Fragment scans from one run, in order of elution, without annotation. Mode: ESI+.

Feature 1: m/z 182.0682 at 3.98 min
#peak_mz	relative abundance
182.0686	1000
155.1069	205
153.1273	191
164.0515	165
169.0490	118
165.0966	113
127.1168	101
135.0811	101
138.0514	101
138.0689	101
143.0334	98
97.0949	92
85.0701	87
105.0174	72
163.1379	72
119.0159	69
147.0806	69
155.0603	69
86.0494	66
110.0906	64
126.0200	64
122.0565	55
177.9407	55

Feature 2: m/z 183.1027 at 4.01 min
#peak_mz	relative abundance
155.1109	1000
183.1053	990
86.0928	524
159.9568	524
164.0502	437
127.1151	359
156.0488	359
110.0683	349
114.0942	330
161.9967	301
136.0499	291
167.1308	291
86.0735	282
169.0496	282
141.9470	272
172.0528	262
173.0618	262
105.0273	252
138.0487	252
140.0939	233
127.0245	223
147.0352	223
116.0632	214
154.0371	214
160.0426	214
148.9539	204
154.1313	204
165.0891	204
117.9685	175
177.0914	155

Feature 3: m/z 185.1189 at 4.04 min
#peak_mz	relative abundance
185.1190	1000
173.0694	686
86.0931	419
161.0574	371
161.9980	371
152.0596	363
85.0924	331
153.0118	290
175.0783	274
112.1059	266
156.1184	258
139.0717	234
143.9429	234
180.0140	234
161.0933	226
160.0593	218
177.0058	218
98.0555	202
160.9897	202
142.9702	194
161.9598	194
143.0532	169
179.9715	169
157.1254	161
114.0729	153
140.0986	153
145.9226	153
110.0970	137
139.0925	137
99.8846	113
179.9598	113
180.0598	89

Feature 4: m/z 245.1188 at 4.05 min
#peak_mz	relative abundance
245.1161	1000
120.0738	611
181.0859	86
172.0086	81
182.9850	81
216.0191	81
174.0816	78
156.0288	76
135.0751	70
107.0544	68
154.0664	68
197.1212	68
239.1053	68
124.0630	59
147.0313	59
91.0389	57
93.0777	57
165.0132	57
195.0054	51
124.0815	49
192.9850	32

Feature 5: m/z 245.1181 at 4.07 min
#peak_mz	relative abundance
245.1220	1000
154.0684	218
85.0073	111
109.9027	107
98.0577	103
125.0719	96
226.2063	96
120.0727	89
160.0436	89
171.0836	89
185.1059	85
217.1180	85
153.0578	81
191.0164	81
242.1162	81
224.0163	78
124.0786	70
155.0710	63
211.1346	63
121.0782	59

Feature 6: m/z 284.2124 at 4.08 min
#peak_mz	relative abundance
132.0946	1000
135.1107	473
86.0933	376
93.0642	154
171.0318	131
199.0285	117
244.1333	107
135.0885	101
113.0490	97
173.1275	97
189.0463	97
153.1215	94
175.0131	91
250.1160	87
282.2569	87
97.0374	84
130.0592	84
136.1187	84
169.0053	84
211.1383	77
98.0514	74
98.9594	70
152.0626	70
181.1245	70
253.0738	70
257.1470	70
188.9768	60
268.7841	57
242.0398	50
156.0711	47
238.2078	47
242.2350	47
269.1136	47

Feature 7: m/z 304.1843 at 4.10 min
#peak_mz	relative abundance
150.0535	1000
104.0483	435
133.0265	162
256.1865	109
152.0467	84
155.1366	82
151.0575	74
258.1801	40
85.0968	37
95.0839	35
169.0726	31
105.0519	30
211.1539	29
248.1335	26
135.0213	22
102.0516	22
304.1835	22
180.1707	21
245.1278	20
280.0440	20
302.3058	20
296.0366	18
98.9625	17
101.0551	17
123.9909	17
231.1420	17
282.0118	17
244.0922	17
273.0404	16
150.1861	15
212.1268	15
233.0683	15
258.7647	15
261.1188	15
287.0936	15
84.0741	14

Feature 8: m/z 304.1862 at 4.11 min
#peak_mz	relative abundance
150.0532	1000
104.0506	265
256.1841	264
133.0287	165
155.1395	119
151.0540	85
102.0501	66
257.1898	63
258.1772	52
120.0612	42
81.0680	40
108.0410	32
150.1100	31
152.0505	31
106.0464	30
123.0526	26
113.0578	24
197.1203	24
137.1275	23
82.0620	22
223.1474	22
86.0940	21
144.9760	21
171.1125	21
261.1222	20
264.0573	20
302.1685	20
105.0523	19
105.8736	19
282.0923	19
84.0461	18
286.1437	18
213.9789	17
256.9905	17
288.1763	17
180.1710	16

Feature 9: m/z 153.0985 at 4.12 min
#peak_mz	relative abundance
153.0988	1000
135.0862	203
110.0822	134
104.0107	116
130.0576	96
122.9629	87
131.0459	84
139.0822	84
96.0363	81
123.0866	81
139.0511	78
133.9246	67
93.9581	61
121.0731	61
136.0884	61

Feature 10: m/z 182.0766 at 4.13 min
#peak_mz	relative abundance
182.0765	1000
153.1361	464
164.0669	285
155.1118	217
168.0761	158
163.0590	137
132.0689	134
89.9362	110
112.0615	110
120.9737	103
111.0871	100
135.0880	100
139.0749	100
126.0807	89
152.9998	89
125.0997	86
165.0749	86
127.1183	79
165.1103	79
121.0729	69
141.9543	69
155.0394	69
159.9718	65
164.1090	65
86.0934	62
180.0973	62
137.1010	58
159.0469	52

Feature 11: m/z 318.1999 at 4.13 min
#peak_mz	relative abundance
166.0806	1000
120.0756	733
135.1165	160
167.0895	153
149.0581	118
121.0784	111
107.0793	90
97.0625	49
131.0443	49
309.1790	47
86.0915	43
295.1454	42
90.0544	41
150.0475	41
309.0806	39
112.9840	37
212.9404	34
151.9979	33
171.0332	31
230.1071	31
284.1462	31
289.0900	31
165.8802	28
223.1000	28
246.1475	28
290.9546	28
190.0448	27
209.1068	27
93.0690	26
264.1191	24
300.0998	24
277.2043	23
278.0602	22
206.0968	20
258.2747	20
164.0619	16

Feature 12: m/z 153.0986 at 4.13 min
#peak_mz	relative abundance
153.0995	1000
123.0905	162
126.0763	104
97.0271	91
116.0375	91
135.0658	82
82.0602	79
96.9950	79
139.0197	79
119.9652	58
124.0886	49
136.0958	46
112.0619	34
125.0657	34

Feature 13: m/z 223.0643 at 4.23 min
#peak_mz	relative abundance
159.9658	1000
161.0680	804
223.0616	661
201.9333	607
183.0848	571
205.0099	571
181.9160	518
193.0019	518
207.0305	518
209.0140	518
210.2684	518
95.0846	464
135.1125	447
139.0010	411
119.0148	393
134.9866	393
191.0016	322
80.9433	286
149.0143	286
180.9933	250
191.0849	196

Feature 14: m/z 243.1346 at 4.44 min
#peak_mz	relative abundance
243.1312	1000
120.0774	445
98.0587	226
197.0098	194
154.0673	168
225.1639	168
139.0871	161
172.0083	161
179.0023	161
193.0014	161
113.0949	155
141.0738	155
118.9770	142
131.0033	142
226.2090	142
210.9234	135
225.1250	135
88.0774	129
184.0691	123

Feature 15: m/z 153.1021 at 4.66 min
#peak_mz	relative abundance
153.0999	1000
123.0892	209
134.0149	165
140.0407	165
119.0640	146
109.0420	106
115.9924	102
111.0624	98
107.0440	94
126.0925	91
83.0593	87
108.0466	87
135.0952	83
111.9689	79
136.0985	67

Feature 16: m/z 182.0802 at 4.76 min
#peak_mz	relative abundance
182.0777	1000
153.1378	431
164.0712	232
131.0889	116
87.0598	112
159.0621	112
123.0910	109
140.0643	109
90.9479	105
147.0935	105
164.1124	105
127.0130	98
134.0825	98
137.0991	98
92.0486	94
138.0570	91
151.0867	91
162.9941	91
165.1012	91
155.0490	87
124.0746	83
138.0753	83
122.0808	80
147.0579	80
141.9523	76
135.0912	72
144.9120	65
161.0656	62
140.9674	58
91.0521	54

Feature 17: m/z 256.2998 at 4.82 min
#peak_mz	relative abundance
256.2991	1000
89.0559	141
169.1330	108
164.0762	100
197.1035	92
201.0551	88
178.0434	80
136.0772	76
239.0693	52

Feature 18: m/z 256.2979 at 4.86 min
#peak_mz	relative abundance
256.2953	1000
136.0637	155
197.1299	139
223.1086	127
234.1101	123
130.0619	115
159.0160	115
165.0601	107
110.0693	99
181.0705	99
196.1158	99
209.0301	99
230.0702	99
150.0921	91
237.1595	87
170.0488	83
193.9730	83
219.1662	83
125.0727	79
84.0804	75
110.9730	75
86.1030	71
167.0091	71
211.1413	60
195.9129	52

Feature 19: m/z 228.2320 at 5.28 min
#peak_mz	relative abundance
228.2323	1000
181.1015	225
88.0748	127
109.0651	101
211.1086	91
142.1036	88
186.9540	85
154.1528	81
86.0575	72
102.0909	72
182.1540	68
181.0218	39

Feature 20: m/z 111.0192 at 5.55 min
#peak_mz	relative abundance
97.0086	1000
88.0040	937
106.0142	439
98.0056	227
88.0239	153
99.8586	137
78.9973	133
79.1111	133
100.0100	114
109.0142	110
105.0157	90
79.0725	67

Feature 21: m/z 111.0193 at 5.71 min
#peak_mz	relative abundance
97.0089	1000
106.0138	602
88.0055	270
89.0027	170
78.9967	131
107.0112	105
100.0129	102
105.9894	94
97.1067	85
98.0081	62
109.0254	62

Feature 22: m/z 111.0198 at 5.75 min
#peak_mz	relative abundance
97.0083	1000
106.0129	478
107.0117	414
88.0028	247
98.0072	158
109.0152	142
78.9962	133
79.0147	117
96.0078	97
88.0226	92
95.9947	89
101.0013	67
92.9018	53
98.1213	47
99.9451	36
105.0142	33

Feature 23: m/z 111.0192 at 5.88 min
#peak_mz	relative abundance
97.0079	1000
97.0281	194
101.0142	175
79.9965	151
88.0036	139
98.0021	123
106.0171	119
92.9988	115
109.0142	107
98.9847	103

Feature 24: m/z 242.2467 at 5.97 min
#peak_mz	relative abundance
242.2473	1000
154.0706	127
120.0816	100
229.1060	84
226.0559	74
198.1344	71
185.0456	66
153.0650	61
197.1250	37

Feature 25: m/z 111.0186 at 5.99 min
#peak_mz	relative abundance
97.0078	1000
106.0128	290
98.0071	240
88.0045	186
101.0096	186
99.0074	98
78.9987	91
97.0292	82
93.0004	66
105.9041	38

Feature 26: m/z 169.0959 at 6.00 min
#peak_mz	relative abundance
169.0939	1000
81.0397	118
98.0567	115
104.9748	85
123.9714	59
86.0983	54
126.0550	54

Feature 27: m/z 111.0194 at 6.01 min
#peak_mz	relative abundance
97.0094	1000
106.0144	692
88.0040	247
100.0129	198
98.0065	168
109.0141	142
83.9947	117
97.0755	98
100.9565	72
101.9491	56
107.0071	51
89.0010	44
96.9390	44
106.0910	37
98.8744	35
99.8996	28

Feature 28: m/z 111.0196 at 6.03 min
#peak_mz	relative abundance
97.0074	1000
106.0132	637
88.0026	627
98.0051	259
78.9983	244
99.8938	104
102.9484	104

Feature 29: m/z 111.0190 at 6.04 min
#peak_mz	relative abundance
97.0094	1000
106.0152	514
88.0022	251
98.0068	208
88.0229	94
99.9012	54
79.9959	47
98.8595	38

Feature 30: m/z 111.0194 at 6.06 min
#peak_mz	relative abundance
97.0082	1000
106.0132	545
88.0022	479
89.0006	130
101.0128	111
83.0516	91
107.0127	79
98.0041	71
83.9961	64
109.0471	59

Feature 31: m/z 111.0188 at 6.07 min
#peak_mz	relative abundance
97.0086	1000
106.0131	762
88.0038	661
88.0199	167
98.0076	165
88.9997	163
104.0497	93
109.0214	72
100.0101	66
97.0954	61
106.9958	36

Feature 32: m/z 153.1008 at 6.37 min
#peak_mz	relative abundance
153.0996	1000
110.0560	150
108.0798	145
124.0907	141
136.0913	137
119.9641	120
122.0791	111
121.0745	98
136.0749	94
107.0585	85
123.0875	77

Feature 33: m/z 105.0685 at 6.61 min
#peak_mz	relative abundance
105.0679	1000
103.0532	157
79.0523	137

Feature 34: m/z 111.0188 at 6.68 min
#peak_mz	relative abundance
97.0081	1000
106.0149	809
88.0022	331
98.0052	286
107.0109	80
89.0001	68
78.9989	65
111.0172	65
83.9928	51
96.9863	42
101.0060	37
92.9485	33
98.8988	32

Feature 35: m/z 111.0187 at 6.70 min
#peak_mz	relative abundance
97.0090	1000
106.0130	797
88.0028	336
107.0114	258
88.9990	146
98.0049	88
111.0215	63
87.0019	53
89.0856	48
93.0418	47
109.0210	42
101.9387	35
98.9655	32
102.9548	30
98.0402	25
88.0822	23
84.9439	22

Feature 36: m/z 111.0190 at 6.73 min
#peak_mz	relative abundance
97.0085	1000
106.0149	698
88.0029	388
78.9965	110
89.0015	110
107.0106	101
98.0063	56
109.0193	46
99.0028	45
100.0129	38
89.0948	34
99.9466	29
84.9426	27

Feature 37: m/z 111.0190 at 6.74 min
#peak_mz	relative abundance
106.0138	1000
97.0087	890
88.0028	482
98.0043	207
89.0050	185
78.9981	168
100.0113	83
101.0137	71
109.0475	53
96.0086	49
87.9432	47
87.9186	43
105.9082	42
103.9747	40
106.0762	29
107.8999	27

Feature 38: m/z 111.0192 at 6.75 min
#peak_mz	relative abundance
106.0134	1000
97.0088	850
98.0055	224
88.0039	185
78.9974	98
107.0120	85
100.0110	56
99.0053	53
85.9464	46
89.0011	43
88.0687	40
96.0072	40
108.0116	39
109.0194	39
111.0168	35
107.8527	25
101.0135	22
96.9443	20
97.1333	16

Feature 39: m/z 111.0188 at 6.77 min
#peak_mz	relative abundance
97.0083	1000
106.0129	590
88.0036	333
107.0102	107
98.0040	75
89.0028	72
111.0183	66
79.9960	46
94.0020	40
101.0126	40
78.9988	34
96.9831	31
98.0697	30
109.0172	25
98.0837	20
98.0439	19

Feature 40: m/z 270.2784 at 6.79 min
#peak_mz	relative abundance
270.2771	1000
99.1131	41
170.0868	41
211.1357	39
80.9507	35
233.2244	33
86.1008	31
224.9835	31
81.0694	29
137.1333	21
254.1865	17

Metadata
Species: Escherichia coli
Instrument: maXis 4G
This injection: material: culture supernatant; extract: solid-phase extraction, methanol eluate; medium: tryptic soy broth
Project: AMG Bloom Attack
Keywords: bacteria, cultures, bloom
Repository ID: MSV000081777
